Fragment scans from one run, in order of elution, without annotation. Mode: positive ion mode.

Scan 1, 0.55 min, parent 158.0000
158.0029 / 19; 148.0185 / 29; 130.0080 / 17; 125.0026 / 999; 120.0238 / 11; 111.9683 / 21; 106.9920 / 418; 97.0076 / 421; 78.9972 / 84

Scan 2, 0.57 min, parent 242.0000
242.0015 / 36; 218.9837 / 999; 209.8660 / 18; 201.0730 / 42; 200.9725 / 112; 190.9885 / 150; 182.0505 / 576; 181.0476 / 185; 168.1015 / 20; 160.0689 / 154; 159.0657 / 31; 82.0497 / 20

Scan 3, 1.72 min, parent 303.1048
303.1042 / 999; 285.1476 / 28; 271.1311 / 15; 257.1544 / 11; 180.1021 / 13; 174.9534 / 13; 167.0822 / 15; 163.0758 / 12; 159.0654 / 25; 152.0707 / 11; 148.0608 / 14; 102.0550 / 14; 93.0700 / 12; 84.0445 / 28

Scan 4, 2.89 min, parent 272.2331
227.1755 / 999; 209.1649 / 280; 100.1120 / 565; 83.0856 / 16

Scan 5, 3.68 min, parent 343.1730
343.1693 / 999; 326.1272 / 216; 308.1155 / 189; 307.1182 / 158; 280.1181 / 120; 279.1187 / 104; 261.1117 / 112; 219.1014 / 149; 201.0904 / 125; 191.1064 / 110; 177.0905 / 136; 161.0966 / 101; 159.0804 / 102; 86.0965 / 123

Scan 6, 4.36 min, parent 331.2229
331.2214 / 999; 313.1533 / 190; 313.1175 / 130; 296.1195 / 127; 249.1125 / 142; 189.0911 / 138; 176.0919 / 138; 159.0805 / 132; 144.0657 / 197; 142.0499 / 161; 116.0707 / 154; 99.0443 / 196; 97.0650 / 186; 95.0491 / 149

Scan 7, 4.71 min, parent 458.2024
458.1963 / 552; 423.1761 / 889; 423.1263 / 886; 405.1578 / 999; 395.1276 / 535; 391.1429 / 488; 387.1438 / 577; 377.1605 / 763; 377.1221 / 643; 363.1439 / 501; 363.1061 / 520; 359.1492 / 793; 345.1342 / 658; 317.1385 / 505

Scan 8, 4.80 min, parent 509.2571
509.2568 / 999; 491.1902 / 115; 473.1824 / 44; 447.3457 / 94; 187.0752 / 51; 185.0967 / 45; 161.0962 / 48; 159.0813 / 83; 145.1019 / 46; 125.0597 / 50; 119.0860 / 74; 95.0492 / 51; 86.0964 / 45; 83.0492 / 47

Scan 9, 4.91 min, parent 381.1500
363.1460 / 846; 349.1379 / 999; 345.1339 / 605; 321.1379 / 427; 317.1387 / 803; 303.1239 / 502; 299.1276 / 593; 285.1118 / 419; 271.1330 / 535; 257.1167 / 709; 243.1001 / 409; 229.1213 / 513; 215.1066 / 515; 185.1323 / 413

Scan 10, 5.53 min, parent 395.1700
395.1729 / 999; 378.1588 / 432; 377.1608 / 745; 363.1527 / 501; 359.1496 / 630; 331.1547 / 594; 317.1389 / 522; 313.1430 / 423; 299.1274 / 422; 285.1484 / 476; 271.1330 / 522; 257.1179 / 426; 243.1380 / 424; 229.1227 / 425

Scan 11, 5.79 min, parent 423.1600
423.1638 / 999; 405.1493 / 291; 391.1421 / 308; 387.1382 / 246; 359.1491 / 257; 345.1343 / 278; 327.1227 / 263; 299.1278 / 275; 271.1327 / 249; 257.1187 / 250; 253.1228 / 237; 133.0857 / 307; 89.0598 / 526; 87.0442 / 431

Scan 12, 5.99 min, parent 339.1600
321.1342 / 566; 275.1281 / 470; 271.1100 / 677; 261.1114 / 573; 235.1329 / 531; 219.1019 / 412; 217.1223 / 674; 215.1073 / 524; 208.0970 / 512; 173.0962 / 409; 171.1168 / 424; 165.0910 / 999; 137.0962 / 526; 109.0649 / 488

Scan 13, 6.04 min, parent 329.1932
329.1931 / 999; 312.1498 / 40; 294.1422 / 35; 233.1180 / 43; 229.1411 / 65; 219.1016 / 40; 211.1305 / 76; 191.1062 / 44; 177.0905 / 40; 173.0961 / 38; 145.1011 / 35; 109.0648 / 36; 99.0440 / 35; 93.0699 / 33

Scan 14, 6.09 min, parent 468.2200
451.2014 / 433; 451.1454 / 597; 433.1961 / 999; 433.1445 / 743; 419.1237 / 465; 415.1765 / 831; 401.1654 / 487; 387.1831 / 733; 373.1677 / 432; 373.1270 / 514; 355.1546 / 585; 327.1588 / 474; 313.1429 / 444; 309.1477 / 445

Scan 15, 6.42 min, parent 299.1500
299.1458 / 999; 267.1221 / 48; 235.1324 / 55; 221.1163 / 66; 207.1010 / 59; 203.1067 / 55; 193.0856 / 45; 189.0912 / 50; 179.0710 / 47; 175.1119 / 45; 175.0760 / 45; 161.0964 / 45; 119.0857 / 53; 105.0700 / 46

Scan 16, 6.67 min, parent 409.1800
409.1846 / 999; 391.1752 / 229; 377.1646 / 145; 373.1641 / 170; 359.1502 / 188; 331.1542 / 199; 313.1430 / 225; 299.1275 / 146; 285.1480 / 160; 243.1386 / 151; 229.1221 / 176; 227.1075 / 150; 211.1117 / 158; 187.0961 / 145

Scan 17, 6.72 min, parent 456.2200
447.3455 / 499; 421.1917 / 999; 421.1438 / 480; 407.1772 / 719; 403.1761 / 881; 389.1626 / 749; 375.1834 / 601; 361.1650 / 681; 361.1266 / 492; 343.1543 / 806; 329.1382 / 488; 311.1273 / 462; 301.1433 / 563; 283.1324 / 532

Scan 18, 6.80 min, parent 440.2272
440.2322 / 999; 423.1552 / 498; 405.1987 / 623; 405.1447 / 504; 391.1331 / 442; 387.1805 / 436; 377.1558 / 353; 373.1682 / 424; 373.1242 / 345; 359.1859 / 403; 345.1701 / 320; 345.1328 / 409; 327.1586 / 373; 196.0946 / 678

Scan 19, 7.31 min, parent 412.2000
395.1677 / 850; 377.1970 / 729; 377.1588 / 999; 363.1442 / 993; 349.1642 / 710; 345.1329 / 706; 335.1481 / 512; 331.1536 / 495; 317.1382 / 834; 289.1430 / 492; 257.1172 / 482; 129.0910 / 852; 117.0547 / 867; 101.0597 / 607

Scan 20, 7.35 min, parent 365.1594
365.1574 / 999; 347.1859 / 521; 329.1758 / 386; 301.1793 / 501; 287.1637 / 329; 287.1276 / 423; 259.1323 / 297; 245.1170 / 349; 241.1227 / 353; 227.1068 / 346; 173.1328 / 284; 171.1168 / 388; 119.0854 / 288; 107.0856 / 360

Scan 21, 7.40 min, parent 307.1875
307.1880 / 999; 289.1796 / 169; 289.1429 / 264; 275.1274 / 161; 261.1484 / 171; 247.1332 / 198; 243.1373 / 135; 229.1224 / 220; 215.1065 / 158; 201.1271 / 159; 187.1116 / 215; 173.0960 / 171; 159.1170 / 154; 145.1011 / 157

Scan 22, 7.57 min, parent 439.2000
439.1983 / 999; 422.1856 / 151; 329.1386 / 163; 301.1433 / 138; 297.1483 / 135; 241.1238 / 166; 173.0955 / 149; 119.0854 / 191; 109.0649 / 157; 107.0854 / 217; 105.0697 / 153; 97.0649 / 133; 83.0491 / 148; 81.0699 / 145

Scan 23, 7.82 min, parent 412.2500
377.1999 / 404; 377.1567 / 547; 363.1814 / 461; 363.1429 / 652; 359.1897 / 432; 345.1701 / 540; 317.1382 / 568; 305.2093 / 409; 291.1952 / 999; 273.1845 / 446; 157.1223 / 647; 145.0858 / 430; 125.0962 / 687; 109.0648 / 767

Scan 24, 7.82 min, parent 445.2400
173.0964 / 735; 145.1012 / 783; 133.1012 / 883; 123.0804 / 670; 121.1009 / 786; 119.0854 / 871; 111.0443 / 831; 109.0650 / 673; 107.0854 / 719; 105.0700 / 709; 95.0857 / 709; 93.0699 / 999; 83.0492 / 752; 81.0699 / 696

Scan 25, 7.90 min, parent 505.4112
505.4108 / 999; 161.0960 / 79; 157.1012 / 64; 145.1014 / 81; 131.0858 / 60; 121.1012 / 68; 119.0856 / 64; 109.0649 / 87; 107.0856 / 90; 99.0441 / 109; 95.0857 / 68; 95.0491 / 66; 93.0699 / 74; 81.0702 / 70

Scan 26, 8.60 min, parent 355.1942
301.2134 / 639; 293.1731 / 593; 145.1012 / 918; 143.0339 / 617; 133.1013 / 614; 131.0856 / 730; 121.1013 / 999; 119.0855 / 822; 107.0855 / 832; 105.0700 / 765; 98.9842 / 638; 95.0856 / 714; 93.0699 / 729; 81.0701 / 863

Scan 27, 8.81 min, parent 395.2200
395.2193 / 651; 291.1950 / 999; 273.1852 / 725; 161.0963 / 506; 135.0803 / 589; 133.1013 / 496; 121.1011 / 587; 119.0855 / 623; 109.0648 / 765; 107.0857 / 530; 105.0698 / 530; 95.0856 / 697; 93.0699 / 844; 81.0700 / 723

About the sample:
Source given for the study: environmental samples
Instrument: Q Exactive
Preparation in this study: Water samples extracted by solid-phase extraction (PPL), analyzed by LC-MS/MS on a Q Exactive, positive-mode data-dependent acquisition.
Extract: solid-phase extraction (PPL)
Material: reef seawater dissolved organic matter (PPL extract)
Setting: coral reef, Moorea
Title: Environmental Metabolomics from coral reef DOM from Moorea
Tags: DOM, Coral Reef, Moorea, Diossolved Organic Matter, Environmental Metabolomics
